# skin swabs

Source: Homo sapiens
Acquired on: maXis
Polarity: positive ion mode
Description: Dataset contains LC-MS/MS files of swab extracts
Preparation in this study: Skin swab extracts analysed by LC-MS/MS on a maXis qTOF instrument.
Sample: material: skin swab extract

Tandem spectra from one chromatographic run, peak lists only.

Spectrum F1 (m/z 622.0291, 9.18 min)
117.0916 35
118.0922 14
133.0878 8
173.1534 30
175.1273 8
177.1385 12
199.0689 9
227.1976 8
228.1166 10
233.1707 27
243.0300 13
263.1844 12
279.1360 9
292.9316 9
311.9951 17
317.2178 13
343.0155 8
475.9915 13
507.4067 10
560.1276 8
568.8596 9
578.9846 15
618.9141 19
619.3663 13
619.4329 9
619.4979 9
620.5162 12
622.0314 100

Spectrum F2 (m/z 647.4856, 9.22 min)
99.0798 4
101.0947 12
115.0737 10
115.1113 42
117.0898 100
145.0847 3
173.1522 80
174.1588 10
175.1335 48
176.1387 7
189.1620 3
203.1673 3
231.1948 15
232.1982 4
233.1718 44
234.1777 6
289.2311 6
291.2161 12
292.2221 4
309.2248 4
345.1754 3
347.2433 4
349.2575 10
407.3042 10
408.3064 4
425.3189 4
465.3420 11
593.5331 3

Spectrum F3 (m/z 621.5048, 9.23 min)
80.9438 2
115.1111 3
117.0881 3
118.0949 2
173.1489 3
175.1297 4
210.9341 2
228.1235 1
229.1221 2
248.9431 3
270.9299 2
284.8190 2
287.9440 2
297.1979 2
305.0011 2
307.2698 2
331.9608 2
418.2086 1
451.2601 1
460.7522 3
475.2926 1
479.0141 1
522.3007 1
550.9544 2
618.6341 2
619.1445 1
619.5152 3
621.5054 100

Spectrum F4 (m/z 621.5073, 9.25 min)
160.1379 4
197.2252 4
206.1360 3
228.1244 5
231.2011 3
246.9215 4
275.2008 2
301.9582 2
307.2571 3
331.9565 2
334.9564 4
383.7795 2
393.9674 3
452.3133 2
455.9813 2
539.8569 2
539.9887 2
562.5430 3
564.6167 4
618.5358 1
618.6908 3
619.4362 3
621.5046 100

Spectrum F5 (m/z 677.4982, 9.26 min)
115.1109 29
116.1113 14
117.0918 21
125.0784 7
147.1071 9
173.1244 14
173.1528 100
174.1500 9
175.1287 14
176.1364 7
195.0319 8
215.1639 9
228.1189 15
231.1935 12
233.0439 8
233.1772 28
263.1797 7
275.2216 7
289.2453 9
290.2242 9
291.2147 18
301.2170 7
305.0914 8
367.1383 7
367.2651 15
407.3091 8
674.9623 7
675.4496 19

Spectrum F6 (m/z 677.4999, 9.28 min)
87.0396 21
99.0794 64
115.1096 100
117.0902 97
118.0923 18
173.1495 47
173.1786 17
175.1329 35
176.1497 17
231.2011 23
233.1716 87
249.0576 17
272.1967 18
291.2130 20
292.2160 27
365.2836 18
365.9724 23
424.1741 19
465.3485 19
470.3138 17
577.3680 17
617.4147 17
630.4467 20
639.4503 16
639.4959 19
671.5085 18
675.4448 60
675.9509 65

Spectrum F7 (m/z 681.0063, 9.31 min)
115.0717 10
115.1085 23
117.0900 21
117.1149 16
158.1266 10
173.1501 58
175.1301 38
177.1478 13
214.1572 10
233.1726 16
264.2718 10
270.7662 10
289.2387 13
301.2164 14
330.9840 10
331.2433 10
350.2701 10
351.6813 11
363.9075 15
465.3347 10
600.4615 10
658.4557 15
659.0143 10
659.4749 14
674.4926 10
677.4665 20
678.4874 20
681.0039 100

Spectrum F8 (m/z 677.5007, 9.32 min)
99.0804 18
101.0434 17
101.0997 16
115.1096 36
117.0903 48
173.1177 15
173.1536 100
175.1278 91
189.0038 16
191.1443 21
228.1129 13
231.1838 21
233.1663 15
249.2121 23
258.0666 18
273.2035 18
289.2323 14
291.2175 38
293.1014 15
314.1777 16
369.2608 21
407.2374 13
408.3033 27
461.9153 13
581.4234 13
601.3159 13
669.9777 20
675.4464 36

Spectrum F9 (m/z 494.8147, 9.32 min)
172.1068 19
177.1316 26
190.9071 21
208.8812 18
242.7962 12
246.8148 17
251.1506 18
262.8017 14
262.8507 23
274.8028 15
294.1672 14
318.7962 20
319.7901 18
352.8002 13
354.2357 15
360.0067 22
375.7735 13
382.7972 14
402.7808 14
408.7986 14
451.7903 14
453.7838 14
471.7977 58
475.3887 20
487.8165 27
488.8262 26
489.8040 100
490.8394 13

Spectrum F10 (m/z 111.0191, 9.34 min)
110.0141 5
110.0753 100
111.0213 29
111.0625 44
111.0913 5

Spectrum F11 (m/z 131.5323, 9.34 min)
121.9641 100
124.9848 30
128.9635 58

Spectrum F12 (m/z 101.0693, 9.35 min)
100.0380 14
100.0780 7
100.1079 6
101.0682 100

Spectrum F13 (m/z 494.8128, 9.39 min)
127.1035 23
152.0252 18
172.8581 20
177.0198 16
197.0785 21
200.7986 15
208.8846 20
209.1554 20
216.1379 20
228.1248 58
262.8656 21
291.9162 19
318.7914 59
319.7873 16
319.8110 20
320.7865 20
325.1065 14
363.7808 24
377.3603 18
381.8048 18
408.8043 21
410.4308 15
423.0178 19
441.9805 14
449.8186 14
465.7864 43
471.7905 32
489.8018 100

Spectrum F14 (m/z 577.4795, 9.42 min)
173.1470 1
204.8479 3
228.1115 1
228.9815 3
242.0689 4
250.1968 1
251.0158 2
251.1283 3
252.0096 2
255.1545 3
326.0753 2
339.0589 2
375.1084 2
389.2621 2
452.7482 4
458.9541 1
517.3418 2
533.8966 3
551.2920 2
557.8591 2
563.3720 1
573.6617 1
574.3834 2
575.5016 1
575.6325 1
577.4771 100

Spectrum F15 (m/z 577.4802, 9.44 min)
99.0786 6
157.1242 4
177.1581 4
206.1376 4
228.1227 4
231.1550 5
232.0724 3
256.9830 4
262.0620 5
296.1780 4
297.2509 1
313.1115 5
316.2952 2
327.9513 4
340.1666 2
360.0273 3
394.6827 4
409.1644 2
434.1979 1
455.3210 1
495.0422 4
517.4237 4
538.6364 1
563.3792 4
575.3605 2
575.4915 3
577.4806 100

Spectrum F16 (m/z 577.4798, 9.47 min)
99.0764 7
158.0892 4
175.1300 2
193.0144 8
239.2379 6
242.0439 7
260.0211 9
321.1007 7
323.9068 6
325.1765 8
348.9160 12
372.1665 12
393.2038 6
407.9999 6
408.9916 4
433.2457 7
451.0209 8
491.7596 2
512.0362 13
530.8852 9
533.9747 6
538.4290 9
558.0846 3
575.2882 11
575.4237 8
575.4890 7
575.6150 13
577.4814 100

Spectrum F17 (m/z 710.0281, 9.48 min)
115.1092 16
117.0920 10
173.1593 11
174.1556 12
175.1317 6
228.1188 6
231.2008 13
233.1679 8
251.0471 7
383.1551 9
430.2801 6
439.1973 9
495.2679 9
551.3335 7
552.3303 12
607.3808 7
663.4545 15
664.4560 9
687.4987 8
706.4681 17
706.9457 8
707.4613 17
707.5492 15
707.9717 7
708.0530 21
708.4651 7
708.5023 11
710.0233 100

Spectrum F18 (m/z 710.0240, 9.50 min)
99.0826 10
115.1116 39
116.1142 10
117.0922 53
158.1236 9
173.1525 31
175.1326 14
228.1147 10
231.2141 7
233.1719 28
272.1980 12
309.2294 8
336.0858 8
347.2800 13
407.2963 9
439.2063 15
495.2713 10
551.3225 13
607.5690 7
663.4830 13
706.4602 33
706.7952 11
706.9749 18
707.4833 15
707.5397 23
707.9434 8
708.0356 14
710.0179 100

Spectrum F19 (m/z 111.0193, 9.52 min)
86.9365 20
88.0040 58
97.0079 53
99.9222 18
111.0209 100

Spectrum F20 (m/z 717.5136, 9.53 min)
115.0693 29
115.1081 19
159.1332 21
165.0595 21
173.1504 100
189.1467 29
231.1960 77
231.2263 21
232.1989 14
233.1751 26
255.1484 14
264.9860 18
272.1871 27
291.2090 14
291.2388 23
301.2144 14
301.2399 21
388.2867 20
429.2813 20
447.2763 21
487.3336 14
581.4058 14
687.9905 17
699.5340 22
713.4310 15
714.6346 17
715.4386 14
715.9647 16

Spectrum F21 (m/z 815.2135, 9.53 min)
184.0690 10
225.0417 9
239.0978 12
240.0928 17
266.9993 13
281.0583 45
285.0159 14
299.0539 14
324.9892 11
344.9725 17
355.0650 100
356.0690 36
356.1354 11
357.0687 33
359.0286 23
359.0638 9
384.9457 12
415.0217 20
418.9894 16
429.0912 9
475.0240 9
503.1077 32
504.1423 8
697.4893 11
698.9734 11
709.4568 9
745.4307 10
813.6520 9

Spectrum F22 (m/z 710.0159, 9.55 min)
159.1383 46
173.1527 78
175.1301 79
198.8553 53
206.0332 44
232.1741 38
253.0901 41
254.0751 30
259.0785 54
327.0158 44
349.8666 38
373.2353 46
391.7273 40
444.6591 33
463.3532 31
493.4226 61
495.2619 83
524.3625 36
577.5121 53
583.3691 41
607.3839 53
664.4590 36
705.9507 52
706.1697 40
706.9829 100
707.4662 39
707.5389 62
710.0084 57

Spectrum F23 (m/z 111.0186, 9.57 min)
82.9386 100
91.9742 43
111.0183 43

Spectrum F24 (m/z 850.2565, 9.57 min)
93.0712 19
191.1253 15
223.0639 23
225.0432 24
240.1033 18
262.2649 20
267.0068 26
281.0497 29
285.0195 16
299.0631 21
341.0194 20
343.0159 21
355.0677 98
356.0696 50
356.9527 17
357.0796 18
359.0235 23
371.1042 100
372.0938 18
373.0690 18
429.1541 18
430.0839 28
445.1192 28
549.4364 17
697.9981 14
699.4729 16
762.4705 16
808.0057 51

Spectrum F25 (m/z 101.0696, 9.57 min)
100.0787 26
100.5080 25
101.0683 100

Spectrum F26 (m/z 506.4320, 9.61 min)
82.9878 30
99.1137 24
131.0818 34
183.1386 22
183.1747 24
183.2093 100
197.1540 28
214.0310 28
224.9685 24
233.1610 27
247.9334 24
254.9250 23
265.1495 24
265.1833 35
299.1150 27
303.0997 36
306.2275 37
314.8039 22
421.1093 21
423.0965 25
451.9057 24
458.8324 19
467.0210 29
468.2100 38
469.3888 30
472.1884 23
472.4090 22
504.4232 20

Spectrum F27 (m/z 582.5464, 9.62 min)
121.0979 58
199.8956 74
214.1375 62
215.1150 53
261.8961 45
265.2408 58
281.0556 52
282.2747 66
299.2919 52
300.2849 52
309.3250 43
310.3130 55
311.3095 46
319.2882 50
344.2831 44
355.0778 60
365.7884 49
436.4437 40
439.3669 45
537.5262 53
539.0497 64
546.5156 40
550.3005 52
564.5264 100
565.5421 50
579.5679 44
579.6952 45
580.6614 84

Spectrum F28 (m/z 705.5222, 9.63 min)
99.0770 7
101.0908 7
115.0734 11
115.0884 6
115.1107 45
117.0897 58
133.0863 6
167.0592 8
173.1132 5
173.1516 100
174.1362 5
175.1347 62
203.1649 7
215.1605 6
231.1912 13
233.1720 30
234.1690 7
256.2388 6
282.8438 5
289.0869 7
291.2152 23
349.2527 11
351.1426 5
367.2662 6
375.0709 5
387.2735 7
575.3537 8
578.1215 5

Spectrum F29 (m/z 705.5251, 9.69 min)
87.0502 4
99.0778 6
101.0949 8
115.0733 11
115.1109 60
117.0902 85
118.0951 4
137.1065 4
157.1237 5
159.1386 8
173.1519 100
174.1565 12
175.1318 64
176.1393 10
191.1630 5
231.1913 15
233.1740 34
234.1743 4
261.2108 4
283.2624 5
291.2117 16
349.2602 9
367.2673 5
407.3003 17
465.3446 5
523.3889 7
541.3945 5
697.5161 4

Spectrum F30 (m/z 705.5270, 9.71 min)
101.0953 8
115.0748 11
115.1101 70
116.1148 9
117.0893 58
133.0872 7
145.1327 4
159.1354 8
173.1178 5
173.1528 100
174.1567 6
175.1311 79
176.1306 5
217.1782 5
231.1599 6
231.1925 23
233.1701 35
234.1796 8
235.1769 4
283.2656 8
289.2296 5
291.2127 20
292.2185 5
349.2538 11
371.0945 5
407.2883 11
465.3362 12
663.4523 4

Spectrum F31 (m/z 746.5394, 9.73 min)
115.1108 24
117.0887 31
152.0658 13
173.1515 100
174.1528 7
175.1313 9
231.1721 7
243.1792 10
277.0409 13
301.2175 13
313.2004 12
357.9848 8
415.0544 12
471.0510 7
508.3919 8
519.9644 6
520.3311 10
591.3218 8
598.4353 7
663.5000 8
677.4536 8
679.5021 8
696.9343 7
714.5439 7
720.5248 8
727.0016 7
743.5453 8
744.8472 10

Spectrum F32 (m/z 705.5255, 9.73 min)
101.0939 13
115.0751 22
115.1103 100
117.0900 95
133.0841 4
173.1523 73
174.1351 4
174.1551 21
175.1323 66
203.1669 6
231.1921 23
232.1954 6
233.1449 5
233.1716 47
234.1757 10
273.1940 4
283.2596 10
289.2372 5
291.2165 24
292.2220 5
349.2564 15
350.2643 4
371.1001 4
407.2985 10
425.3127 6
465.3349 4
523.3864 5
599.4337 4

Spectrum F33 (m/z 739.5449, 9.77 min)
115.1110 51
133.0857 20
177.1469 25
231.1965 16
233.1749 25
238.9086 25
330.2325 15
366.2876 17
410.7802 15
414.9736 19
428.3053 21
434.2888 17
467.0689 18
483.3284 21
488.7964 16
541.8615 16
620.9544 21
660.4878 20
698.5104 17
698.9626 20
735.9945 44
736.5641 57
736.9907 26
737.0657 15
737.4938 20
737.5751 29
737.9847 21
739.5468 100

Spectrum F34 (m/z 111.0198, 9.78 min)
100.9471 74
109.0181 100

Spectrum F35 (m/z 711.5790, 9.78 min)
117.0858 4
133.0866 4
157.1153 3
173.1526 20
175.1288 4
231.1949 8
234.1798 3
249.2168 3
250.1913 3
269.7204 4
289.2345 5
331.0003 3
336.7600 3
347.2755 3
348.2787 3
369.3933 3
406.3295 2
429.7369 3
480.3869 2
481.3906 3
511.3879 2
517.3478 3
628.1542 3
669.5420 3
690.7211 3
708.5250 4
709.7048 3
711.5693 100

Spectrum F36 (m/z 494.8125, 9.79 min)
81.0310 46
87.0411 45
98.9819 29
133.9736 25
201.8634 29
206.0067 28
273.7875 56
274.8009 41
280.2539 27
289.8128 29
290.8011 39
316.7933 29
318.7886 100
336.8039 61
339.6679 36
363.7966 49
389.7707 33
399.8162 27
408.7843 28
415.7499 26
420.0739 30
446.9533 26
468.7987 30
471.8022 37
477.2461 25
487.8115 67
487.8586 52
489.8014 85

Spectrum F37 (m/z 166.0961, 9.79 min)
124.0871 5
166.0960 100

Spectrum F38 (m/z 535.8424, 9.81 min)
165.1077 21
220.8110 15
246.8040 28
253.0364 15
253.2700 15
273.7890 37
274.7960 20
274.9301 15
281.3016 17
282.2803 42
283.2812 26
318.7917 58
336.7977 20
336.8364 15
353.7556 17
354.8178 16
360.8201 19
363.7858 100
381.7914 29
408.7886 54
426.8103 15
451.7926 19
453.7819 24
459.1886 18
471.7969 56
474.9151 17
487.8123 23
489.8064 95

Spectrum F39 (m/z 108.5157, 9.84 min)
108.0775 100

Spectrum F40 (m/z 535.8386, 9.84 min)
152.0801 15
190.8647 12
245.7968 15
272.8006 16
273.7878 19
274.8093 14
282.2762 24
299.3074 20
316.7928 31
317.7943 16
318.7887 28
331.8222 15
348.1364 14
363.7940 42
381.8045 17
398.8807 16
406.7939 21
408.7853 17
409.7854 16
440.8167 13
451.7476 12
453.7921 20
469.7997 36
489.8042 100
490.7986 12
490.8334 18
512.8239 30
532.5093 12

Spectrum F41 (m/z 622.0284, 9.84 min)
226.9817 23
228.1171 29
228.9117 10
233.1488 14
298.3495 13
322.8910 22
335.1664 18
339.3324 9
377.7384 18
385.0602 13
398.3867 4
405.9962 8
413.9662 12
447.2973 9
455.0062 15
498.0203 6
523.4601 18
537.9786 15
557.9981 9
564.2792 20
565.6406 12
580.7910 15
600.1478 13
619.4544 12
619.6086 8
619.6893 6
622.0258 100

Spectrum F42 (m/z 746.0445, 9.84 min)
81.0602 16
99.0814 14
115.0749 15
115.1099 66
117.0891 18
173.1502 100
173.1720 21
174.1588 16
185.1346 20
214.1573 30
231.2010 25
233.1742 20
235.1662 18
243.1775 44
269.7166 13
272.1987 17
289.2443 16
298.7296 14
301.2194 24
302.2218 18
369.2605 13
371.2381 18
429.2803 15
430.2786 14
445.3199 15
486.3456 14
543.3693 20
701.1914 13

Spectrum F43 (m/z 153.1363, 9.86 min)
94.8997 14
95.0851 19
109.9339 11
153.1373 100

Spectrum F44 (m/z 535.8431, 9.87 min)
98.9807 11
227.1537 10
228.7917 12
244.7904 15
253.0387 10
272.8057 10
273.7915 12
274.7999 22
282.2734 65
290.7997 9
299.0587 9
299.3121 11
316.7883 9
318.7949 42
319.7876 13
363.7856 31
381.8052 18
408.7891 28
424.8193 12
426.7951 22
445.7744 10
453.7879 15
457.0098 10
471.7973 27
487.8054 21
489.8015 100
492.8174 14
494.8129 18

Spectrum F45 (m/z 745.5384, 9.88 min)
81.0292 12
101.0974 19
115.0800 8
115.1106 78
117.0903 18
118.0952 7
173.1528 100
174.1567 9
175.1377 18
197.1077 6
214.1555 32
231.1929 28
232.1944 8
233.1778 17
243.1739 17
272.1925 28
272.6992 8
273.1927 6
301.2210 9
311.2213 13
330.2334 12
371.2404 16
427.2992 8
485.3375 9
487.3339 10
545.3613 14
601.4254 8
659.4736 7

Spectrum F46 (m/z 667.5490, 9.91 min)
82.9428 2
123.0509 3
124.0854 3
132.1167 3
228.1258 3
230.8765 2
232.9863 2
239.0931 3
303.8308 3
309.0803 2
355.8483 2
460.9767 3
462.9308 2
479.1771 3
501.8743 2
551.8461 2
560.8778 2
577.0164 3
630.8460 2
648.9871 2
649.6620 2
663.9475 2
664.7206 4
665.3384 2
665.5364 4
665.6307 4
665.7592 2
667.5494 100

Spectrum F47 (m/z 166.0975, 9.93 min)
81.0409 36
124.0857 100
125.0790 42
131.0557 7
147.9455 30
148.0798 9
149.0828 17

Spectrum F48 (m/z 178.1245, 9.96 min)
111.0854 5
119.0438 26
119.0840 15
135.0841 14
136.0872 24
141.9798 14
145.0236 12
149.0101 18
153.9396 17
154.9461 17
165.9588 10
178.1259 100

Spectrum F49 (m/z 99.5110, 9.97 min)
74.9355 9
77.9970 7
78.9967 30
79.9956 11
84.9931 14
88.0026 100
89.0045 14
90.0031 11
92.9986 7
93.9531 8
97.0074 46
98.0058 20

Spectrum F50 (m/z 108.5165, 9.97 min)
98.0104 100
99.9449 15

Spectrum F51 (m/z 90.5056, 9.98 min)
76.9304 11
77.9976 24
78.9994 39
79.9970 30
83.9934 12
84.9901 3
87.0040 67
88.0046 100
89.0016 41

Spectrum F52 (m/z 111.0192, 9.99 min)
77.9974 7
78.9987 10
79.9962 4
87.0028 59
88.0046 26
88.0216 6
88.9999 11
90.0063 7
96.0078 6
97.0103 26
98.0075 19
98.9600 4
99.0117 34
100.0122 36
100.9524 5
106.0058 7
109.0185 15
111.0190 100

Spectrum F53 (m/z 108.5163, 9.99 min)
77.0014 22
77.9963 25
87.0042 100
96.0103 50
98.0114 71
99.9554 13

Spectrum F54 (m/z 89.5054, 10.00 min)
77.9984 14
82.9947 28
87.0021 100
88.0020 17
